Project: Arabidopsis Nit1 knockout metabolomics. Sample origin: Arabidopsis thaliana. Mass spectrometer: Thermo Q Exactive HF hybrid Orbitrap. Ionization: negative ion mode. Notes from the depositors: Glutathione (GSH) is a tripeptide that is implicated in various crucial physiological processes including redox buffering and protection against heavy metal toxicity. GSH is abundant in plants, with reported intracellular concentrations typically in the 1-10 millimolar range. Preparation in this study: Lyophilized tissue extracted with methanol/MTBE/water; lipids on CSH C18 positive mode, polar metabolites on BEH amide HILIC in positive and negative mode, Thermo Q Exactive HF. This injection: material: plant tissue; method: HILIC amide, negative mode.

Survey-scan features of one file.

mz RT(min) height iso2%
182.9963 6.07 3.1e5 -
480.0005 6.07 2.6e5 -
535.1463 6.08 5.5e5 -
91.0025 6.09 1.9e6 -
323.0885 6.09 2.8e5 -
85.0282 6.09 2.6e5 -
112.9867 6.10 4.7e5 -
188.0347 6.10 3.2e5 -
361.1145 6.10 2.5e5 -
161.0083 6.10 2.4e5 -
144.9225 6.11 3.5e5 -
191.0192 6.12 1.9e6 -
418.0853 6.12 9.4e5 -
463.0492 6.12 5.8e5 -
701.1351 6.12 5.2e5 12
85.0282 6.12 3.2e5 -
407.0599 6.12 3.1e5 -
133.0496 6.13 6.1e5 -
132.8668 6.13 5.4e5 -
116.9274 6.13 5.0e5 -
170.9962 6.13 2.8e5 -
147.0653 6.13 2.2e5 -
129.0182 6.13 1.8e6 -
111.0076 6.13 6.6e5 -
89.0232 6.13 5.4e5 -
101.0232 6.13 3.2e5 -
91.0025 6.14 2.1e6 1
142.9976 6.14 1.5e6 -
99.0076 6.14 1.3e6 -
341.1243 6.14 1.3e6 -
219.0144 6.14 6.0e5 -
100.0028 6.14 5.3e5 -
72.9918 6.14 4.3e5 -
103.0025 6.14 2.8e5 -
345.1094 6.15 5.0e5 -
242.0518 6.15 4.6e5 -
87.0075 6.15 2.7e5 -
149.0446 6.15 2.6e5 -
292.0312 6.15 2.4e5 -
583.1613 6.15 2.3e5 -
